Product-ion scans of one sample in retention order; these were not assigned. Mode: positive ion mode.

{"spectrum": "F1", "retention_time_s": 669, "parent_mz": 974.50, "mz_values": [951.4728, 956.5938, 958.0790, 961.3840, 961.4679, 961.5319, 961.6354, 961.7832, 962.5567, 963.5026, 964.2900, 965.0318, 965.4768, 967.4931, 969.5646, 970.2344, 970.9636, 971.9246], "intensity_values": [10000, 7075, 5840, 5527, 5522, 9092, 8447, 9033, 5811, 5845, 5815, 7754, 5835, 6816, 6870, 5830, 7129, 5874]}

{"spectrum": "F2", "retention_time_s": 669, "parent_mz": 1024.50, "mz_values": [981.5306, 1000.6174, 1002.1245, 1003.7458, 1006.0917, 1007.4568, 1008.5447, 1008.7721, 1010.5940, 1011.4427, 1012.2025, 1014.4606, 1016.2164, 1016.6307, 1017.4339, 1017.5961, 1021.5305, 1022.5583], "intensity_values": [3811, 4243, 3474, 3083, 3086, 6177, 5049, 3091, 3481, 5415, 6230, 5669, 4482, 3879, 3879, 3521, 10000, 3701]}

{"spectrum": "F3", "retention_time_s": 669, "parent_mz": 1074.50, "mz_values": [1052.3280, 1052.4115, 1052.5825, 1053.4243, 1053.5795, 1055.4780, 1060.6462, 1061.9010, 1063.0581, 1063.2256, 1065.0443, 1065.5645, 1066.5630, 1066.9174, 1067.5432, 1069.0371, 1069.7787, 1071.5779], "intensity_values": [4238, 4663, 4668, 4553, 6333, 4663, 4980, 3657, 5186, 3489, 5762, 10000, 6377, 4106, 4250, 4570, 4268, 4272]}

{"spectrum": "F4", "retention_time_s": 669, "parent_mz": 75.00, "mz_values": [51.0213, 52.0307, 53.0001, 53.0381, 59.0486, 60.0448, 60.0558, 60.0785, 60.9870, 61.0289, 64.0034, 65.0413, 69.0444], "intensity_values": [994, 429, 1635, 673, 10000, 830, 305, 1078, 410, 720, 420, 317, 439]}

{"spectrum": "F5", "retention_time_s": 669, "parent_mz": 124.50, "mz_values": [58.0654, 59.0487, 59.0717, 65.0397, 70.0648, 71.0531, 72.0814, 73.0646, 79.0542, 81.0706, 86.0975, 91.0542, 111.0850, 114.0939, 116.0704, 118.0852, 121.0266, 122.0993], "intensity_values": [1863, 4563, 892, 1176, 1401, 1499, 1279, 4451, 1010, 923, 1099, 1185, 1138, 1263, 1039, 10000, 3086, 1132]}

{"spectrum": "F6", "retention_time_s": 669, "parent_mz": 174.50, "mz_values": [73.0632, 93.0666, 115.0504, 120.0816, 128.0613, 129.0689, 133.0633, 135.1084, 136.0748, 139.0773, 146.0768, 149.0247, 158.1032, 161.0965, 162.1140, 163.0408, 169.0858, 170.0951], "intensity_values": [3123, 3835, 3103, 4004, 3398, 3879, 2852, 3123, 3982, 2898, 4150, 10000, 3518, 3130, 8354, 4946, 6992, 7012]}

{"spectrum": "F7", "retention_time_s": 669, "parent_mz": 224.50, "mz_values": [55.0552, 91.0533, 141.0005, 149.0226, 149.1329, 159.0652, 165.0536, 166.1562, 177.0575, 194.1512, 203.0620, 205.1577, 206.1622, 207.1623, 212.1638, 217.1107, 219.1704, 220.1843], "intensity_values": [1569, 2036, 2007, 7246, 1639, 3052, 2075, 2028, 2249, 2568, 3672, 10000, 2169, 2874, 4956, 2203, 1876, 1940]}

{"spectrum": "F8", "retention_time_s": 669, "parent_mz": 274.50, "mz_values": [57.0681, 85.0271, 121.0260, 147.1180, 149.0219, 150.0241, 165.0928, 201.0493, 205.0867, 251.2043, 252.1555], "intensity_values": [243, 317, 278, 227, 10000, 1107, 229, 526, 681, 235, 329]}

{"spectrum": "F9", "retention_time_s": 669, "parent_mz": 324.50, "mz_values": [85.0291, 112.8953, 133.0901, 173.0799, 189.0478, 201.0346, 215.1141, 248.0998, 251.1254, 287.1300, 287.2127, 301.1410, 310.1975, 311.2026, 312.2140, 313.2696, 315.1307, 316.1336], "intensity_values": [3120, 2617, 1299, 1064, 1026, 1064, 1379, 1185, 1836, 1272, 1054, 2059, 10000, 3555, 2769, 1100, 2394, 1165]}

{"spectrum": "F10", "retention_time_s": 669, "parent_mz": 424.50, "mz_values": [112.8941, 133.0880, 167.1339, 171.1349, 207.0321, 221.0864, 295.1037, 341.0230, 385.1895, 401.1857, 405.2390, 410.1205, 411.3111, 412.2310, 415.1493, 415.2386, 416.1530, 417.1453], "intensity_values": [945, 995, 822, 859, 986, 1057, 875, 891, 1089, 1064, 914, 1124, 779, 1536, 10000, 1053, 2128, 1351]}

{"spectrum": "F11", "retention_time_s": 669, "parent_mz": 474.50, "mz_values": [147.0645, 207.0352, 221.0813, 229.0859, 295.1117, 314.1745, 315.1804, 341.0142, 342.0198, 369.1266, 429.0877, 430.0918, 431.0908, 445.1219, 446.1216, 447.1228, 459.1677, 472.2411], "intensity_values": [5469, 3904, 4253, 3008, 3406, 4980, 4473, 8105, 3589, 5962, 10000, 3208, 2820, 8892, 4924, 2971, 3950, 5688]}

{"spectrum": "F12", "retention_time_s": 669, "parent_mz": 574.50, "mz_values": [255.2144, 270.9530, 375.1844, 391.1527, 397.8556, 398.8623, 551.2242, 557.2533, 559.4837, 560.3317, 567.1831, 568.1990, 572.3082], "intensity_values": [262, 305, 334, 202, 10000, 1126, 280, 211, 310, 213, 949, 401, 215]}

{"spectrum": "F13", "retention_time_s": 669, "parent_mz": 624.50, "mz_values": [221.0833, 355.0685, 356.0699, 357.0684, 603.2129, 608.4189, 610.1802, 611.1854, 611.8416, 612.1871, 613.2043, 613.3241, 613.4203, 615.4328, 616.3276, 617.4594, 619.4963, 620.5017], "intensity_values": [1774, 6284, 2781, 1470, 1752, 2289, 10000, 6426, 3379, 4346, 1984, 2676, 1501, 2520, 1661, 2418, 3345, 1938]}

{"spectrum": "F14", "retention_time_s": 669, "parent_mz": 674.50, "mz_values": [341.0192, 355.0717, 369.0637, 429.0854, 430.0894, 464.2856, 649.2413, 653.3607, 655.3525, 657.2265, 657.2966, 659.3709, 663.3773, 664.3082, 665.3285, 666.3127, 667.3265, 669.3253], "intensity_values": [6528, 7847, 5723, 6938, 5815, 4678, 5762, 5791, 9014, 8604, 5342, 5098, 6016, 9326, 10000, 5371, 6519, 5381]}

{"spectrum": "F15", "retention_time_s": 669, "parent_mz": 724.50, "mz_values": [701.3724, 702.3679, 703.3658, 704.2748, 704.3573, 705.3659, 706.4240, 707.2526, 707.4227, 708.4163, 709.4003, 711.3759, 713.2922, 714.3359, 718.3915, 719.3077, 720.2576, 720.3583], "intensity_values": [3376, 6743, 4338, 3359, 3628, 4827, 4326, 5068, 3848, 8203, 9185, 3857, 10000, 3406, 3394, 3667, 3669, 3882]}

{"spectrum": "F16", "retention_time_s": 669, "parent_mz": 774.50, "mz_values": [414.3047, 503.1072, 751.4744, 752.4707, 753.3452, 754.3255, 758.2334, 758.5776, 759.2203, 759.3292, 760.2223, 761.2318, 761.3630, 764.3670, 765.3942, 769.2838, 769.3784, 772.3644], "intensity_values": [4788, 3723, 4038, 6455, 9141, 5654, 9160, 10000, 5405, 3777, 3779, 5117, 4595, 4065, 3767, 4314, 4854, 3784]}

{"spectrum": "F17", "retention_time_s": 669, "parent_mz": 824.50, "mz_values": [667.8359, 738.3855, 801.3327, 801.4343, 803.4376, 805.3977, 808.3519, 810.4854, 812.5129, 815.3856, 815.4959, 817.1219, 817.3021, 817.4652, 818.4072, 819.2049, 819.4168, 821.8586], "intensity_values": [2505, 2632, 2742, 2742, 8237, 4812, 3442, 8965, 4834, 3457, 3088, 4846, 3801, 10000, 8940, 3467, 8979, 6250]}

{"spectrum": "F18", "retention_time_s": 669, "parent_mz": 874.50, "mz_values": [690.3906, 786.4346, 851.4404, 853.4885, 854.1614, 856.5759, 859.4559, 860.3826, 861.4575, 862.4383, 863.3819, 864.5294, 867.3867, 869.5467, 870.6589, 871.1215, 871.2576, 871.4771], "intensity_values": [4263, 5034, 6245, 5513, 4690, 4697, 7383, 7847, 10000, 6343, 3960, 6299, 3970, 5781, 9238, 6841, 5825, 4775]}

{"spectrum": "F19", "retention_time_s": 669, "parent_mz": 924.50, "mz_values": [850.2780, 879.7248, 901.4497, 902.5130, 902.9895, 904.4330, 905.4610, 905.9370, 907.2265, 908.2277, 912.5359, 915.5263, 917.5211, 918.5267, 918.5782, 920.4816, 921.3026, 921.9940], "intensity_values": [6178, 6285, 9191, 6366, 9903, 6046, 7827, 6377, 6779, 6387, 8534, 8967, 6417, 6804, 6473, 10000, 8295, 8580]}

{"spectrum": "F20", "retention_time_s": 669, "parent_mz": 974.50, "mz_values": [951.5375, 953.9210, 957.2189, 957.7906, 959.3647, 960.0546, 961.2752, 961.6244, 961.9468, 962.2037, 963.8375, 964.1321, 964.9637, 965.5308, 968.2891, 969.5186, 971.8400, 972.3319], "intensity_values": [4556, 6260, 5718, 6562, 4575, 7739, 8867, 5439, 10000, 5122, 5708, 7974, 5728, 7754, 6587, 4597, 4575, 4578]}

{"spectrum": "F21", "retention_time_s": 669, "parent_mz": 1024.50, "mz_values": [657.2427, 985.4944, 1000.9144, 1001.2419, 1004.4081, 1005.5229, 1007.1452, 1007.5301, 1007.9172, 1009.5551, 1009.8220, 1010.6786, 1012.5479, 1015.6349, 1016.2341, 1017.4069, 1021.5293, 1022.5327], "intensity_values": [7007, 4873, 5557, 7983, 6152, 5269, 6504, 6812, 6523, 4663, 4934, 4937, 5557, 7422, 4949, 6841, 10000, 8701]}

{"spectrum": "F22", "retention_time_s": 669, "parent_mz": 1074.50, "mz_values": [1052.3226, 1052.4292, 1052.6995, 1053.5858, 1055.9318, 1056.4451, 1059.0240, 1060.0190, 1060.3373, 1061.6802, 1062.1670, 1062.3429, 1064.3817, 1065.8342, 1066.1108, 1068.4839, 1070.5449, 1071.8558], "intensity_values": [7661, 5371, 4348, 5361, 7856, 4958, 4553, 8105, 8521, 5181, 4983, 4126, 6035, 4548, 4998, 5830, 4558, 10000]}

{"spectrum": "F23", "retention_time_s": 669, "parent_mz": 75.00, "mz_values": [51.0227, 53.0020, 53.0394, 56.0522, 58.0641, 59.0481, 60.0508, 60.0796, 61.0332, 69.0443, 70.0636, 73.0637], "intensity_values": [773, 788, 241, 380, 261, 10000, 778, 968, 1299, 1527, 209, 282]}

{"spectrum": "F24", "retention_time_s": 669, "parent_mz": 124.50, "mz_values": [55.0544, 56.0488, 58.0648, 59.0481, 59.0706, 65.0369, 67.0538, 72.0817, 73.0643, 77.0374, 93.0620, 95.0505, 109.0710, 116.0684, 118.0858, 121.0290, 121.0859, 122.0994], "intensity_values": [1249, 1260, 3491, 5586, 2930, 2529, 1443, 1841, 2400, 1334, 2546, 2325, 2500, 1378, 10000, 1761, 1404, 2827]}

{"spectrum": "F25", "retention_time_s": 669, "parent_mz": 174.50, "mz_values": [84.9578, 107.0786, 115.0547, 120.0815, 128.0598, 130.0628, 133.0991, 135.0440, 135.0963, 141.0754, 144.0668, 149.0229, 150.0300, 155.0957, 162.1077, 163.0416, 170.0954, 171.1453], "intensity_values": [5205, 3171, 3408, 4448, 4312, 6694, 4514, 3989, 3115, 3796, 3210, 8999, 3748, 5913, 10000, 6250, 7046, 5762]}

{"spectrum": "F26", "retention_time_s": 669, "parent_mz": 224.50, "mz_values": [81.0703, 91.0535, 129.0711, 149.0235, 149.1344, 159.0658, 166.1626, 194.1556, 195.1376, 203.0621, 203.1443, 205.1607, 207.1680, 212.1668, 217.1057, 219.1837, 220.1835, 221.0717], "intensity_values": [2561, 3030, 2800, 10000, 2671, 5459, 2395, 3901, 2374, 3511, 2800, 8545, 4341, 8940, 4595, 3977, 5205, 2925]}

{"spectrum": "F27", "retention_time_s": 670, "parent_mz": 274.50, "mz_values": [57.0688, 85.0261, 119.0867, 121.0291, 149.0230, 150.0266, 161.0991, 201.0514, 205.0879, 226.0874, 229.1436, 231.1395, 251.1718, 259.0990, 270.2817], "intensity_values": [240, 373, 201, 361, 10000, 1094, 221, 720, 573, 208, 372, 318, 218, 271, 210]}

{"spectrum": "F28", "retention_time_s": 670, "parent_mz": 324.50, "mz_values": [85.0289, 111.1185, 112.8951, 114.8933, 177.1184, 201.0500, 215.1169, 241.1412, 275.0844, 301.1450, 309.2080, 310.2020, 311.2093, 312.2188, 313.1537, 313.2306, 315.1342, 318.1580], "intensity_values": [2462, 1092, 1538, 1396, 1091, 1466, 1428, 1365, 1175, 1123, 1466, 10000, 1572, 2812, 1097, 2039, 2358, 1254]}

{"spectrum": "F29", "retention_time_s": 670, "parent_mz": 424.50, "mz_values": [112.8974, 149.0229, 185.1142, 207.0324, 221.0821, 223.1624, 295.1000, 341.0311, 385.2146, 401.1794, 404.1759, 408.2184, 409.2018, 415.1540, 415.2504, 416.1642, 416.2790, 417.1532], "intensity_values": [975, 994, 802, 967, 1273, 667, 1537, 711, 796, 1060, 736, 815, 1195, 10000, 680, 1412, 1075, 790]}

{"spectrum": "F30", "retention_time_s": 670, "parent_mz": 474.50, "mz_values": [147.0620, 207.0304, 221.0839, 229.0849, 281.0540, 295.0976, 314.1753, 341.0145, 342.0172, 369.1191, 429.0885, 430.0834, 431.0859, 445.1162, 446.1197, 447.1226, 448.1290, 472.2533], "intensity_values": [3208, 2617, 5137, 2998, 3052, 3765, 4834, 8540, 3357, 4521, 6733, 2913, 3091, 10000, 3491, 4111, 2883, 3237]}

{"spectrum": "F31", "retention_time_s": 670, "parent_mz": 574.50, "mz_values": [270.9561, 375.1749, 391.1425, 397.8566, 398.8593, 553.2313, 561.3552, 561.4886, 566.3423, 567.1907, 572.9855], "intensity_values": [284, 236, 265, 10000, 974, 275, 219, 208, 220, 1031, 374]}

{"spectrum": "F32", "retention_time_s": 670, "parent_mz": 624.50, "mz_values": [221.0854, 267.0026, 268.9943, 281.0481, 355.0648, 356.0656, 357.0672, 412.2813, 414.2967, 603.2842, 607.2548, 610.1760, 611.1804, 611.8411, 612.1880, 615.4531, 617.4561, 619.4935], "intensity_values": [1743, 1307, 944, 1119, 8115, 2534, 1689, 1436, 981, 1548, 1558, 10000, 4792, 2761, 4143, 1017, 1104, 2358]}

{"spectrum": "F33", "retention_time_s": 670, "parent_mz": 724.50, "mz_values": [687.1956, 691.3939, 698.7911, 700.2972, 701.3794, 704.3217, 704.3918, 707.3683, 708.1451, 708.4171, 713.3905, 714.2834, 714.3561, 715.3834, 718.2468, 719.2406, 719.2994, 722.4003], "intensity_values": [6377, 4231, 3721, 4258, 5659, 4543, 5869, 4043, 3237, 10000, 3760, 3225, 7300, 8096, 6245, 6787, 4084, 3242]}

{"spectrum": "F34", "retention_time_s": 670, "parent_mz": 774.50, "mz_values": [112.8973, 752.4667, 752.8311, 753.2927, 753.3499, 755.3779, 757.3610, 757.4434, 758.2274, 758.4228, 758.5720, 759.2210, 759.3979, 759.5931, 762.2523, 769.3568, 769.4290, 772.3919], "intensity_values": [3201, 4978, 3745, 3748, 5986, 3760, 3975, 4502, 8491, 3481, 4475, 10000, 9023, 4492, 7261, 3274, 6060, 4805]}

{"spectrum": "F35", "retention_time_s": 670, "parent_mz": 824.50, "mz_values": [687.3570, 800.4247, 801.4201, 803.3934, 805.4322, 808.3141, 809.1035, 809.2360, 809.4832, 813.4182, 814.7769, 817.4063, 817.5531, 819.4362, 820.9867, 821.2358, 821.4219, 822.3977], "intensity_values": [7583, 7744, 10000, 5439, 6836, 6406, 5454, 9097, 9097, 8208, 5522, 9229, 5483, 8237, 7329, 4580, 5498, 4585]}

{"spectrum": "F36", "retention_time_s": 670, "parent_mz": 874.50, "mz_values": [854.4592, 855.6981, 856.4312, 856.5382, 857.3834, 858.4203, 859.4757, 859.6144, 860.7537, 860.8479, 861.4711, 861.6116, 863.6730, 864.3583, 864.8604, 868.5439, 871.3639, 871.9286], "intensity_values": [5977, 5981, 5981, 5024, 6392, 5371, 5991, 5342, 7329, 7021, 7690, 10000, 4673, 7070, 6011, 6025, 8716, 4695]}

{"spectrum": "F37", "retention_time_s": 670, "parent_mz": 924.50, "mz_values": [895.3930, 902.5338, 902.8629, 903.4816, 904.3929, 904.5779, 905.4816, 906.3051, 906.5073, 908.4376, 909.3073, 910.4904, 918.7343, 920.4489, 920.6872, 921.2679, 921.4929, 922.0289], "intensity_values": [3396, 2651, 2651, 3828, 2654, 4172, 5713, 3806, 3037, 2476, 2661, 4009, 4968, 2893, 2678, 3845, 10000, 4978]}

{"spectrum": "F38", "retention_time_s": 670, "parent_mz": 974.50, "mz_values": [957.2388, 957.3663, 957.8079, 958.6448, 959.3416, 960.2035, 960.7899, 961.4859, 961.8890, 962.3651, 963.4964, 963.9097, 964.9294, 965.2622, 965.5336, 970.6159, 972.5892, 972.9359], "intensity_values": [4976, 4746, 7344, 7603, 5923, 9302, 4722, 5234, 5205, 6187, 5225, 6436, 5483, 10000, 4998, 4744, 9082, 5225]}

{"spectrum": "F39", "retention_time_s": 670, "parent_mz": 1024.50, "mz_values": [1000.9163, 1001.6027, 1003.1470, 1003.4288, 1003.5642, 1003.7107, 1004.1179, 1005.5952, 1006.3272, 1006.5358, 1007.4904, 1013.5607, 1014.4727, 1015.5526, 1018.8405, 1020.9196, 1021.5334, 1021.8267], "intensity_values": [4814, 4800, 3833, 3623, 4080, 3833, 4792, 5757, 4319, 4822, 4802, 3853, 3643, 4338, 3862, 3867, 10000, 3384]}

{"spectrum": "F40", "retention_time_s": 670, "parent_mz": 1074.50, "mz_values": [1051.0557, 1052.4807, 1052.6858, 1056.4175, 1058.1737, 1059.9667, 1063.1589, 1063.4991, 1063.6486, 1065.5443, 1066.5524, 1067.7727, 1068.0984, 1068.6473, 1068.9266, 1070.2198, 1071.8976, 1072.5337], "intensity_values": [7085, 4675, 10000, 8911, 4004, 4229, 4905, 4463, 4246, 7827, 4924, 4004, 4006, 4897, 4712, 4043, 7861, 4014]}

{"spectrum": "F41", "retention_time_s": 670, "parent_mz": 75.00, "mz_values": [50.0141, 51.0188, 52.0302, 53.0006, 53.0359, 56.0487, 57.0556, 58.8683, 59.0485, 60.0509, 60.0789, 61.0302, 61.0397, 65.0384, 69.0428, 70.0617, 72.0777, 73.0674], "intensity_values": [463, 778, 417, 1750, 949, 324, 671, 454, 10000, 955, 450, 1136, 567, 526, 1144, 725, 616, 370]}

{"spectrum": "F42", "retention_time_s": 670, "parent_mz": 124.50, "mz_values": [55.0534, 58.0639, 59.0474, 59.0719, 65.0384, 67.0451, 70.0645, 73.0643, 77.0355, 79.0506, 84.0427, 91.0535, 92.0503, 93.0532, 107.0648, 109.0084, 118.0831, 121.0272], "intensity_values": [1151, 5581, 4209, 1031, 1931, 1037, 2238, 1865, 1420, 1375, 968, 2551, 1212, 1426, 1818, 1021, 10000, 1081]}

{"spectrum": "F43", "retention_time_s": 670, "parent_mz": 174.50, "mz_values": [84.9588, 91.0542, 93.0703, 103.0534, 115.0567, 130.0618, 135.0435, 149.0215, 155.0960, 156.0723, 157.0987, 158.0934, 161.0973, 162.1128, 163.0400, 163.1243, 170.0929, 171.1521], "intensity_values": [4526, 4111, 6445, 5107, 4756, 5088, 8657, 10000, 4421, 5576, 6128, 4302, 4519, 4729, 4937, 7388, 4241, 6235]}

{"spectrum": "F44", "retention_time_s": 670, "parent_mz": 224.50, "mz_values": [55.0551, 73.0649, 112.8934, 147.1162, 149.0232, 155.0738, 159.0649, 165.0575, 166.1593, 173.0865, 194.1555, 203.0615, 205.1575, 212.1660, 215.1564, 217.1098, 220.1806, 221.1435], "intensity_values": [1661, 1820, 1619, 1965, 10000, 1725, 3396, 2673, 2803, 1711, 3513, 4146, 9077, 7446, 2272, 2430, 3220, 2069]}

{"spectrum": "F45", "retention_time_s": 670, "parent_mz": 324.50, "mz_values": [85.0285, 112.8953, 133.0943, 215.1172, 243.1349, 248.1609, 263.0857, 269.1270, 301.1076, 301.1459, 305.0978, 310.2013, 311.2029, 312.2187, 313.1624, 314.2069, 315.1355, 316.1482], "intensity_values": [3582, 2156, 1897, 3904, 1913, 1978, 1776, 2494, 1896, 2561, 1754, 10000, 2676, 2908, 3047, 2820, 3977, 2095]}

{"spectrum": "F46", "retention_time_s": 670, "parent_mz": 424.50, "mz_values": [112.8958, 149.0222, 221.0809, 295.1046, 296.1066, 297.1060, 387.1770, 400.1766, 401.1894, 405.1475, 405.2290, 409.1913, 412.2523, 413.2629, 414.2432, 415.1497, 416.1531, 418.1736], "intensity_values": [787, 838, 1575, 1093, 861, 862, 836, 1001, 951, 950, 1118, 1284, 966, 807, 1617, 10000, 2588, 1183]}

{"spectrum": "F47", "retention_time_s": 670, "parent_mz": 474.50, "mz_values": [112.8929, 147.0665, 221.0831, 229.0836, 281.0509, 295.1034, 314.1749, 341.0157, 342.0165, 369.1218, 429.0880, 430.0906, 445.1189, 446.1225, 447.1203, 459.1767, 462.1479, 472.2388], "intensity_values": [2174, 3320, 4758, 2297, 3044, 2888, 4150, 10000, 3962, 4875, 5947, 2732, 9004, 3906, 3477, 3318, 2188, 2927]}

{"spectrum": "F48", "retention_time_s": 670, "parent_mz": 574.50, "mz_values": [270.9425, 375.1767, 391.1430, 397.8524, 398.8566, 419.1308, 551.2173, 552.2303, 557.2956, 561.4871, 567.1874, 568.1776, 569.2596, 572.9793], "intensity_values": [222, 255, 245, 10000, 933, 202, 540, 231, 205, 250, 1172, 435, 217, 289]}

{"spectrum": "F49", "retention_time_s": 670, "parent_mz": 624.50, "mz_values": [221.0853, 266.9990, 281.0484, 355.0672, 356.0720, 357.0673, 414.3134, 430.2914, 603.3420, 610.1828, 611.1834, 611.8416, 612.1840, 613.3324, 613.4050, 614.1732, 617.4874, 619.4849], "intensity_values": [2052, 1095, 1455, 8906, 3093, 1412, 1204, 1469, 2410, 10000, 7227, 1307, 5317, 1216, 1216, 1169, 2583, 3335]}

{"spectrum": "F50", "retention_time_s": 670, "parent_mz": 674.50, "mz_values": [221.0868, 341.0178, 355.0693, 429.0895, 430.0889, 430.2942, 464.2974, 466.3116, 650.2476, 652.3106, 653.3273, 657.2341, 658.3457, 662.2854, 663.3624, 664.3065, 667.3295, 670.3387], "intensity_values": [4536, 6099, 5903, 10000, 4209, 4910, 4558, 5098, 4277, 5571, 4517, 5591, 4104, 7383, 4321, 5200, 8062, 3909]}

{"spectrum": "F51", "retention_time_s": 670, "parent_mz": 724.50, "mz_values": [699.2829, 701.3894, 702.2732, 704.2262, 705.3511, 708.4095, 709.3470, 709.4568, 710.3802, 712.2777, 712.3755, 713.3034, 713.3765, 714.4034, 720.2703, 720.3351, 721.4233, 722.4326], "intensity_values": [5815, 5854, 8203, 6450, 5557, 4441, 10000, 4099, 5273, 3521, 4124, 4700, 3826, 5894, 4131, 2952, 4136, 2957]}

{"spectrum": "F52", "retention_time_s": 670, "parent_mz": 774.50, "mz_values": [430.0889, 503.1039, 735.4435, 752.4514, 753.3415, 755.2838, 758.2343, 759.2111, 760.2319, 761.2316, 762.4010, 763.1709, 763.3879, 764.4163, 770.4091, 771.2429, 771.3841, 771.9058], "intensity_values": [2776, 3003, 5444, 4590, 5308, 4138, 8354, 10000, 5117, 4412, 3491, 4192, 5547, 2786, 4666, 2788, 2788, 3254]}

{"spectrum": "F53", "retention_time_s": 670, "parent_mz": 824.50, "mz_values": [801.4025, 807.7021, 808.3479, 810.3894, 811.4020, 812.5128, 813.3763, 814.1930, 814.3044, 814.4025, 814.5073, 817.4247, 818.4246, 819.8321, 820.6612, 822.3369, 822.4228, 824.4989], "intensity_values": [4180, 2532, 2859, 3352, 2349, 2014, 3032, 3025, 3557, 1681, 2542, 10000, 8291, 2698, 1687, 1688, 2365, 2029]}

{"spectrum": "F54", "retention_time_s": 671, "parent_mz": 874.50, "mz_values": [588.2602, 722.3643, 851.3248, 852.0007, 854.4178, 854.6574, 857.3844, 860.3959, 861.4667, 862.5196, 863.0671, 863.2663, 863.3701, 864.3569, 866.5830, 868.2818, 870.4048, 872.6942], "intensity_values": [4822, 4041, 4062, 5225, 4365, 4395, 4075, 4409, 10000, 4102, 4417, 4089, 4675, 6743, 5269, 5908, 4436, 4111]}

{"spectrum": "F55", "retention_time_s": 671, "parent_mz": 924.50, "mz_values": [900.5729, 902.6436, 903.3832, 904.1580, 905.4977, 907.4199, 911.2757, 911.6509, 914.8688, 915.3472, 916.4499, 917.9211, 918.5117, 918.8199, 921.5066, 922.2734, 922.5280, 922.7866], "intensity_values": [5938, 4260, 6665, 6445, 10000, 6641, 4280, 5229, 4763, 7207, 4768, 4294, 6719, 3843, 9614, 4783, 7451, 5264]}

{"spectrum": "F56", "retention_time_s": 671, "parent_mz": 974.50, "mz_values": [953.2625, 956.2429, 957.3829, 960.3755, 961.5636, 961.7147, 961.8938, 963.6319, 964.4233, 965.0605, 965.5447, 965.7032, 969.2836, 970.2640, 970.4222, 971.5892, 972.5923, 972.8180], "intensity_values": [6562, 8540, 9565, 5928, 7974, 7974, 7637, 6631, 7646, 5957, 6279, 9243, 7002, 6621, 7007, 10000, 7954, 6646]}

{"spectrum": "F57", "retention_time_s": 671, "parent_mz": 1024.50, "mz_values": [999.3220, 1001.4517, 1001.7136, 1007.1085, 1007.5486, 1008.1972, 1009.1406, 1009.5456, 1010.2188, 1011.3885, 1012.2115, 1012.5176, 1013.3980, 1014.8146, 1016.3177, 1016.6420, 1021.5137, 1022.5179], "intensity_values": [2715, 2379, 3232, 2399, 2578, 2920, 2729, 4961, 2406, 4099, 2734, 5483, 2734, 2737, 2922, 5337, 10000, 6406]}

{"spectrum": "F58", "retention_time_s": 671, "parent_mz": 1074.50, "mz_values": [1050.0859, 1052.2118, 1052.5132, 1053.1365, 1053.9745, 1054.2770, 1059.3966, 1060.6727, 1062.4141, 1062.9277, 1065.6068, 1066.0251, 1067.5195, 1070.5356, 1070.7441, 1071.4166, 1071.7318, 1072.3977], "intensity_values": [6050, 6084, 8291, 7202, 7476, 5552, 8062, 7241, 6953, 7217, 8335, 8071, 5576, 6152, 10000, 8921, 8120, 5317]}

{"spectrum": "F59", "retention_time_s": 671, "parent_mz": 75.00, "mz_values": [50.0147, 52.0137, 53.0009, 53.0378, 54.0073, 55.0535, 59.0480, 60.0500, 60.0826, 61.0382, 62.0377, 65.0390, 68.0467, 69.0441, 70.0626, 72.0484, 72.0799], "intensity_values": [457, 232, 2358, 1307, 354, 1328, 10000, 392, 941, 3164, 506, 388, 265, 1416, 880, 545, 825]}

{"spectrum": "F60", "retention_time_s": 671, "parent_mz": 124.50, "mz_values": [51.0188, 58.0654, 59.0488, 59.0715, 65.0371, 70.0638, 77.0369, 78.0373, 91.0526, 92.0499, 109.0044, 109.0692, 114.0904, 118.0859, 119.0852, 120.0811, 121.0321, 122.0957], "intensity_values": [2456, 3621, 1769, 1537, 3015, 2639, 3274, 1760, 2200, 1926, 2991, 1487, 2307, 10000, 1873, 2200, 2361, 1588]}

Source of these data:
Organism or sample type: Homo sapiens
Mass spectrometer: TripleTOF 5600+
Method: SWATH positive mode
Clinical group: NASH without carcinoma
Material: serum
Title: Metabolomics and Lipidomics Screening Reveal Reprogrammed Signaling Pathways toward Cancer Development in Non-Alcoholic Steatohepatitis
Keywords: NASH, HCC, Cancer, Metabolomics
